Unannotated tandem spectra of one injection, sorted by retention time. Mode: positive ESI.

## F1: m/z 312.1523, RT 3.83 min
{"data": [[312.151,999],[154.069,101],[196.100,90],[212.135,84],[130.078,71],[274.829,71],[130.062,67],[228.240,67],[302.285,67],[181.072,64],[257.106,64],[133.972,63],[255.108,60],[296.120,60],[182.074,58],[222.045,55],[128.051,54],[168.077,54]]}

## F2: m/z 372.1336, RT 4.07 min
{"data": [[340.122,999],[315.112,468],[331.121,336],[226.100,327],[354.122,306],[349.130,297],[208.098,280],[280.105,276],[215.111,269],[270.108,250],[308.119,248],[341.131,248],[252.109,239],[322.114,239],[220.095,225],[301.107,225],[296.117,223],[317.119,223]]}

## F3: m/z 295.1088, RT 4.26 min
{"data": [[249.066,999],[250.070,188],[250.101,147],[167.059,143],[115.962,124],[222.074,97],[137.135,95],[215.039,93],[246.893,89],[185.065,84],[293.194,84],[140.051,82],[141.050,80],[250.125,74],[295.106,74],[186.073,72],[193.074,69],[221.068,69]]}

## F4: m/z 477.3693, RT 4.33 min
{"data": [[250.178,999],[251.180,538],[438.030,117],[455.182,108],[475.335,102],[285.105,98],[219.089,94],[231.064,90],[439.192,88],[150.984,71],[217.068,71],[253.746,69],[250.276,58],[391.182,50],[250.239,48],[253.009,48],[462.317,46]]}

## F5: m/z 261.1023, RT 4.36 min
{"data": [[261.105,999],[231.088,550],[204.082,224],[217.087,204],[146.059,186],[160.955,154],[154.939,151],[205.092,146],[243.091,146],[189.063,143],[155.058,140],[198.924,140],[232.100,134],[234.094,134],[117.054,131],[206.091,131],[130.071,122],[232.066,122]]}

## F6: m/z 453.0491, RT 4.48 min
{"data": [[428.036,999],[136.061,583],[410.029,568],[394.005,454],[320.006,408],[411.024,393],[412.015,385],[429.034,299],[312.050,264],[430.046,218],[330.053,181],[315.052,175],[353.998,172],[141.090,161],[212.834,161],[314.050,161],[128.072,152],[189.981,152]]}

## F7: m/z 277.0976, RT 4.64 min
{"data": [[249.104,999],[221.108,314],[250.107,197],[128.050,162],[117.057,133],[261.103,115],[219.092,114],[231.092,111],[204.084,109],[223.122,82],[205.091,80],[194.090,70],[168.893,68],[220.093,68],[140.048,66],[154.027,62],[208.073,62],[203.072,60]]}

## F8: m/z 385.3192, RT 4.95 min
{"data": [[385.320,999],[368.290,384],[326.271,245],[228.233,149],[221.059,123],[234.978,121],[325.289,111],[111.903,109],[310.802,109],[175.118,107],[211.208,105],[287.896,98],[347.209,98],[383.249,98],[136.061,96],[339.335,94],[339.221,92],[196.854,90]]}

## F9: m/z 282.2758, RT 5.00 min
{"data": [[282.278,999],[247.246,225],[196.887,150],[228.117,142],[265.253,135],[199.180,127],[208.872,127],[216.119,125],[233.043,125],[264.229,125],[280.183,125],[267.002,120],[263.239,115],[237.068,110],[240.237,105],[280.273,105],[248.239,97],[197.086,95]]}

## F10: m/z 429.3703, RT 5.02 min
{"data": [[429.369,999],[370.294,343],[353.289,150],[237.229,120],[361.366,115],[336.093,106],[208.108,102],[369.655,95],[325.258,93],[215.112,89],[219.215,89],[412.021,89],[312.199,87],[136.061,83],[352.292,83],[335.349,82],[411.267,82],[246.137,80]]}

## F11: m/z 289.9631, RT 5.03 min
{"data": [[288.291,999],[270.281,158],[232.879,99],[175.058,95],[227.193,92],[190.895,86],[277.861,58],[226.031,53],[187.151,49],[109.103,41]]}

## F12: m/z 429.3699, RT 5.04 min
{"data": [[429.371,999],[370.298,324],[352.282,162],[371.298,88],[427.358,44],[203.109,38],[353.299,37],[307.295,36],[411.359,36],[411.101,34],[109.000,33],[116.069,33],[384.212,33],[150.139,31],[261.111,30],[136.059,30],[270.030,30],[254.251,29]]}

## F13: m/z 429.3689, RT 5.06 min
{"data": [[429.369,999],[370.299,149],[352.275,128],[371.303,111],[169.035,109],[119.038,94],[274.902,92],[116.068,90],[299.119,90],[372.989,84],[415.184,78],[201.020,77],[220.982,77],[87.034,75],[405.011,75],[332.772,71],[136.066,67],[338.833,61]]}

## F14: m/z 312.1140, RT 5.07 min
{"data": [[167.060,999],[312.116,714],[140.049,619],[185.070,378],[195.057,352],[213.068,329],[214.069,329],[141.054,313],[166.050,151],[181.088,144],[196.058,136],[168.066,134],[114.030,131],[242.959,128],[113.038,123],[291.898,121],[286.972,116],[128.976,103]]}

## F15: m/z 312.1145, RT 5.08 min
{"data": [[312.115,999],[140.050,564],[167.061,560],[195.056,531],[185.071,374],[213.067,266],[196.060,177],[141.051,100],[186.071,93],[116.058,76],[198.075,61],[167.199,60],[114.038,59],[168.058,58],[213.990,53],[165.050,52],[115.051,49],[113.039,48]]}

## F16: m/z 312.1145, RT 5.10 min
{"data": [[312.113,999],[167.060,771],[140.049,676],[185.071,582],[195.054,508],[213.065,224],[196.063,210],[113.038,110],[141.054,82],[178.063,82],[166.059,80],[169.827,75],[115.055,64],[206.996,64],[237.117,63],[215.068,62],[212.005,60],[199.031,59]]}

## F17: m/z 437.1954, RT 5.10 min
{"data": [[437.198,999],[422.801,121],[215.077,119],[150.927,113],[175.076,113],[304.127,111],[319.189,109],[136.059,107],[344.103,103],[120.086,99],[250.878,95],[261.223,92],[373.773,92],[265.250,90],[219.077,80],[245.093,78],[304.884,78],[257.084,76]]}

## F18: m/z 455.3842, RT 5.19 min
{"data": [[455.386,999],[136.064,346],[410.032,214],[232.891,195],[412.022,195],[413.029,193],[394.005,185],[262.021,163],[170.909,150],[248.942,150],[194.989,147],[357.919,145],[223.946,139],[396.313,139],[380.323,137],[428.034,134],[320.003,131],[330.066,131]]}

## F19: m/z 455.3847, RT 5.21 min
{"data": [[455.386,999],[396.311,275],[136.062,228],[410.025,144],[378.299,127],[312.044,105],[413.017,95],[435.042,91],[453.367,88],[452.986,75],[138.073,72],[240.865,70],[277.894,70],[287.956,68],[397.312,68],[409.381,68],[297.999,67],[121.027,66]]}

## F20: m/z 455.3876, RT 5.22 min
{"data": [[455.385,999],[396.312,462],[394.005,151],[412.014,94],[428.036,94],[136.060,93],[452.166,86],[314.036,85],[207.964,77],[142.953,75],[326.705,75],[135.052,73],[335.029,73],[164.987,70],[193.927,67],[185.877,66],[263.983,66],[284.951,66]]}

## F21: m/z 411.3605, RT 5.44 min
{"data": [[411.361,999],[352.280,215],[409.354,164],[353.321,105],[119.088,94],[377.091,94],[409.727,91],[218.997,89],[219.209,89],[390.675,82],[217.103,80],[294.913,80],[183.082,78],[243.880,77],[369.858,75],[307.832,73],[396.326,73],[157.043,71]]}

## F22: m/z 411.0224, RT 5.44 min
{"data": [[352.285,999],[354.299,474],[396.330,272],[369.143,253],[394.002,229],[136.062,225],[328.101,218],[408.275,214],[254.066,210],[327.082,206],[372.421,206],[409.339,202],[116.071,198],[306.285,194],[310.010,194],[311.367,190],[350.888,190],[158.093,187]]}

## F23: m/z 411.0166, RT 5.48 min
{"data": [[352.289,999],[293.038,804],[353.286,572],[409.353,514],[323.229,391],[367.101,391],[264.742,384],[322.652,384],[408.292,384],[247.090,347],[275.070,347],[335.251,347],[298.992,333],[365.119,333],[119.084,326],[314.304,326],[341.228,326],[353.037,318]]}

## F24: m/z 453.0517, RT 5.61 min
{"data": [[398.328,999],[428.040,941],[411.025,733],[136.062,399],[412.018,399],[394.004,385],[380.325,382],[413.017,355],[399.336,334],[320.006,331],[410.028,331],[402.024,314],[335.003,310],[369.999,232],[139.009,201],[328.894,198],[318.997,191],[330.049,191]]}

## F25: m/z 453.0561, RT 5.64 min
{"data": [[412.014,999],[393.999,981],[398.327,912],[411.023,838],[428.041,826],[136.062,728],[399.330,502],[324.000,393],[320.005,375],[410.030,364],[192.958,347],[141.050,335],[237.987,323],[136.930,306],[313.937,306],[287.945,300],[302.914,294],[431.044,294]]}

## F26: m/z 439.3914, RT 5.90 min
{"data": [[439.392,999],[380.318,699],[381.320,186],[265.248,97],[385.316,65],[437.377,65],[116.072,63],[334.323,56],[336.331,56],[228.790,53],[304.141,48],[382.337,47],[381.740,45],[394.924,43],[109.099,39],[318.887,39],[263.239,38],[325.900,38]]}

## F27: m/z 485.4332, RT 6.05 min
{"data": [[485.436,999],[426.359,180],[408.342,76],[359.757,56],[435.051,46],[329.999,44],[364.363,43],[212.849,42],[427.366,42],[346.342,41],[334.960,39],[443.165,39],[324.197,39],[267.097,38],[463.823,38],[362.778,37],[397.105,37],[409.355,37]]}

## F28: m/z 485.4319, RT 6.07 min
{"data": [[485.434,999],[426.365,399],[370.665,78],[257.846,68],[409.346,68],[125.016,65],[157.093,64],[358.103,60],[407.340,60],[482.866,60],[304.304,56],[406.425,55],[460.156,55],[383.156,53],[403.076,53],[427.348,53],[428.377,53],[431.337,53]]}

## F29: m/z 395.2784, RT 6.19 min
{"data": [[395.279,999],[393.314,180],[299.253,156],[375.174,129],[211.097,115],[288.936,105],[393.217,103],[287.987,101],[221.127,99],[346.276,95],[355.372,95],[349.295,93],[393.267,93],[355.005,89],[374.262,89],[393.092,89],[277.073,87],[319.281,87]]}

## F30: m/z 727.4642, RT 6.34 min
{"data": [[727.465,999],[199.093,205],[641.358,150],[175.037,126],[560.471,119],[243.123,112],[296.764,110],[200.098,101],[385.191,101],[543.259,101],[439.355,99],[541.175,99],[551.490,99],[142.060,95],[486.188,95],[538.781,95],[599.049,95],[435.839,93]]}

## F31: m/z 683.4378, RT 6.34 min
{"data": [[683.442,999],[347.157,131],[139.077,124],[508.308,120],[171.008,108],[447.029,106],[368.062,101],[338.346,97],[583.674,97],[597.312,97],[280.133,95],[643.201,95],[467.230,92],[306.382,88],[339.258,88],[212.924,86],[299.053,86],[516.972,86]]}

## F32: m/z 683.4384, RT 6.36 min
{"data": [[683.436,999],[173.027,136],[583.193,131],[199.090,127],[358.890,124],[349.760,120],[125.058,110],[287.147,110],[394.821,110],[482.730,108],[615.235,108],[664.985,108],[215.100,105],[427.073,105],[551.560,103],[214.124,100],[471.168,98],[611.334,98]]}

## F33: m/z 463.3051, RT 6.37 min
{"data": [[463.306,999],[381.169,179],[461.315,179],[364.226,163],[461.406,163],[348.225,147],[460.369,136],[379.718,133],[285.804,125],[346.068,122],[359.131,119],[424.131,119],[347.265,109],[203.106,106],[426.140,100],[339.023,98],[340.079,95],[367.181,95]]}

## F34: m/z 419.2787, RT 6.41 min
{"data": [[419.280,999],[417.388,68],[394.726,67],[353.848,66],[293.132,62],[416.307,57],[143.086,56],[240.929,56],[308.122,56],[213.165,51],[317.815,51],[335.018,51],[316.819,49],[335.149,49],[204.981,47],[304.013,46],[365.427,46],[373.228,46]]}

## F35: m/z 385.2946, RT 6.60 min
{"data": [[385.297,999],[145.103,167],[241.093,136],[305.214,130],[382.105,130],[356.265,127],[207.033,121],[382.315,118],[319.768,101],[130.096,98],[240.248,72],[383.183,72],[255.025,69]]}

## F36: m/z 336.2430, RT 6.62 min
{"data": [[224.135,999],[336.245,985],[131.002,434],[281.181,420],[112.026,400],[233.228,393],[246.147,379],[254.257,365],[299.188,358],[302.299,351],[319.294,351],[189.080,324],[317.198,324],[165.033,317],[233.137,317],[149.015,310],[219.215,310],[301.297,310]]}

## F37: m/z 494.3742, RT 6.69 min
{"data": [[336.246,999],[336.748,525],[494.374,275],[131.004,265],[299.189,171],[224.137,125],[181.111,121],[223.047,114],[337.753,114],[383.261,112],[121.032,110],[281.177,108],[185.062,106],[326.762,106],[373.230,106],[103.019,102],[284.216,95],[318.205,95]]}

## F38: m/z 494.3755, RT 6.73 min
{"data": [[336.245,999],[336.744,853],[130.999,327],[494.381,311],[223.054,298],[317.195,298],[281.178,282],[299.189,217],[280.909,165],[337.245,152],[337.754,144],[104.986,139],[397.319,139],[296.301,133],[317.273,133],[300.205,131],[338.245,131],[340.255,131]]}

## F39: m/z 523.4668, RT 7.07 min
{"data": [[407.255,999],[254.866,966],[479.132,966],[434.781,932],[208.010,899],[259.205,899],[309.205,883],[270.108,866],[424.324,866],[456.114,833],[226.229,816],[491.474,816],[379.160,783],[501.106,766],[272.924,749],[508.479,749],[320.305,716],[357.197,716]]}

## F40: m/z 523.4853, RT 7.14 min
{"data": [[281.168,999],[519.091,828],[243.058,684],[286.177,684],[472.088,631],[459.128,618],[302.032,605],[521.356,605],[441.145,566],[281.253,553],[217.197,539],[424.102,539],[502.286,526],[187.149,513],[347.331,513],[366.081,513],[464.226,513],[520.349,513]]}

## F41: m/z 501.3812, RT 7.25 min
{"data": [[501.381,999],[239.099,91],[193.061,79],[263.068,76],[403.088,76],[254.945,73],[397.241,73],[287.063,69],[328.260,69],[393.151,69],[396.067,69],[479.232,69],[407.255,68],[443.324,66],[237.224,64],[379.153,64],[453.152,64],[436.367,63]]}

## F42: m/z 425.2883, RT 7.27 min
{"data": [[425.289,999],[423.316,60],[377.300,51],[334.308,50],[341.202,49],[159.013,48],[313.110,48],[264.066,47],[181.213,45],[379.290,45],[165.091,44],[369.307,43],[378.297,41],[362.221,40],[332.199,39],[137.140,38],[367.120,38],[268.164,37]]}

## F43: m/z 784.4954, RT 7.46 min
{"data": [[523.476,999],[524.478,461],[383.323,166],[428.245,128],[379.222,123],[569.130,121],[742.026,118],[291.966,113],[507.161,113],[525.469,111],[525.507,106],[746.677,106],[780.557,104],[371.159,101],[444.300,101],[466.277,101],[615.457,99],[670.170,99]]}

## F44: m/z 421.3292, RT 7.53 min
{"data": [[171.138,999],[419.310,549],[421.332,542],[301.183,415],[340.765,352],[216.087,345],[257.157,338],[321.135,324],[172.136,302],[199.056,289],[256.262,289],[406.272,281],[403.317,274],[319.164,267],[208.134,253],[336.330,239],[257.233,218],[377.331,218]]}

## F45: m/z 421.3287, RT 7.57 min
{"data": [[171.137,999],[159.111,377],[253.797,370],[371.317,370],[358.299,355],[396.051,355],[401.237,355],[315.197,348],[365.335,348],[124.121,340],[245.077,333],[172.139,318],[121.062,303],[307.274,303],[195.064,289],[150.986,266],[199.115,266],[355.316,266]]}

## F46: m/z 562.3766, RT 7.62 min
{"data": [[562.372,999],[560.135,529],[559.130,300],[559.423,300],[559.382,288],[560.383,251],[551.377,231],[560.422,148],[259.183,138],[217.118,133],[333.171,133],[377.350,130],[229.040,128],[552.387,128],[408.077,125],[260.876,123],[439.250,121],[325.200,118]]}

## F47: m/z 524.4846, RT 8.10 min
{"data": [[524.477,999],[522.597,337],[341.000,310],[344.996,289],[295.009,278],[445.105,267],[377.068,262],[298.985,256],[233.027,246],[390.290,240],[522.440,240],[515.165,235],[421.281,230],[437.285,230],[443.127,219],[442.110,214],[286.241,208],[475.478,208]]}

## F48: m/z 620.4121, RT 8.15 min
{"data": [[620.416,999],[618.437,319],[617.931,306],[609.933,239],[618.400,215],[609.418,158],[276.153,150],[286.995,135],[561.411,135],[599.350,135],[309.190,132],[617.857,132],[616.409,130],[299.253,127],[351.320,122],[386.382,122],[483.285,122],[575.415,122]]}

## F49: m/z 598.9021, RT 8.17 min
{"data": [[598.901,999],[177.116,255],[596.422,246],[299.263,223],[213.168,188],[439.759,188],[569.305,188],[430.735,172],[201.045,160],[228.168,160],[458.127,160],[336.257,156],[596.282,156],[427.299,153],[369.793,150],[481.390,150],[472.784,144],[266.187,140]]}

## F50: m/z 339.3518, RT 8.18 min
{"data": [[339.347,999],[321.317,831],[322.314,563],[111.115,503],[303.304,436],[219.212,396],[312.181,389],[256.867,375],[240.237,369],[320.302,355],[226.226,328],[217.194,322],[322.277,295],[222.223,288],[207.214,282],[303.191,282],[337.191,282],[163.157,275]]}

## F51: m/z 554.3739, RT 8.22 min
{"data": [[554.376,999],[551.503,641],[552.515,495],[551.638,311],[550.634,264],[543.880,221],[552.642,166],[552.395,144],[551.391,143],[551.898,105],[185.103,89],[336.257,86],[552.210,79],[188.108,74],[526.795,74],[526.307,72],[371.297,69],[391.186,69]]}

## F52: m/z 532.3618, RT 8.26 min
{"data": [[532.359,999],[530.376,214],[521.313,152],[210.118,150],[457.293,150],[521.368,144],[529.867,144],[515.377,141],[227.106,130],[314.244,130],[529.318,127],[521.881,121],[522.377,121],[277.215,119],[342.342,116],[425.361,113],[403.036,110],[478.227,110]]}

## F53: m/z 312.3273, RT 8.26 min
{"data": [[312.327,999],[98.983,128],[175.145,119],[128.112,114],[282.137,114],[191.189,112],[200.200,105],[155.050,103],[264.098,103],[285.145,103],[270.115,96],[270.272,92],[232.970,90],[293.300,90],[251.243,85]]}

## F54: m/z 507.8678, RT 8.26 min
{"data": [[210.124,999],[371.175,888],[373.212,872],[499.358,872],[199.128,808],[505.447,808],[225.222,761],[477.340,745],[188.097,729],[424.152,729],[373.716,682],[445.815,682],[253.287,650],[185.019,634],[339.983,618],[434.221,618],[284.813,602],[381.289,602]]}

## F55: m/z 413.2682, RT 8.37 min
{"data": [[413.268,999],[301.143,353],[411.315,134],[319.157,88],[248.953,82],[277.251,76],[283.097,70],[247.134,68],[266.080,65],[284.115,63],[105.068,61],[350.158,60],[338.342,55],[299.267,49],[189.012,48],[353.182,48],[384.379,46],[379.319,45]]}

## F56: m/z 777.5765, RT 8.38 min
{"data": [[777.574,999],[299.262,263],[442.339,220],[441.338,168],[417.379,150],[385.234,144],[731.607,144],[407.697,140],[439.295,140],[443.336,140],[512.528,140],[607.318,140],[375.294,137],[394.267,137],[774.523,134],[774.645,128],[523.473,125],[576.470,125]]}

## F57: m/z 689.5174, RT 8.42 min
{"data": [[689.516,999],[402.270,135],[521.459,130],[226.956,125],[270.239,118],[387.384,115],[637.278,115],[686.463,115],[687.444,115],[361.332,110],[686.940,105],[675.552,95],[686.445,92],[227.127,89],[351.241,89],[565.520,87],[647.242,87],[148.991,84]]}

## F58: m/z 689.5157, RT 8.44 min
{"data": [[689.522,999],[686.437,179],[686.502,140],[353.126,125],[353.244,125],[261.198,105],[383.222,92],[434.093,92],[435.847,92],[308.255,88],[686.966,88],[553.103,86],[350.213,84],[435.299,82],[670.479,82],[449.345,78],[451.368,76],[385.171,74]]}

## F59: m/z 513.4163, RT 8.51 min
{"data": [[513.420,999],[510.350,134],[300.283,111],[192.006,97],[510.474,95],[117.091,91],[510.521,89],[210.069,82],[509.978,82],[511.394,66],[395.268,62],[465.800,51],[511.344,51],[493.561,45],[340.192,41]]}

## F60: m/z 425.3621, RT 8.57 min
{"data": [[425.360,999],[391.331,96],[423.372,79],[155.018,76],[211.085,76],[211.143,76],[343.203,74],[377.315,74],[379.215,74],[381.157,74],[379.300,71],[361.198,69],[104.956,67],[293.133,64],[220.920,62],[341.195,55],[376.315,55],[422.331,54]]}

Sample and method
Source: Propionibacterium acnes
Instrument: maXis
Preparation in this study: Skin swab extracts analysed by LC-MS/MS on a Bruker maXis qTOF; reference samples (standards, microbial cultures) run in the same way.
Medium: LB
Study: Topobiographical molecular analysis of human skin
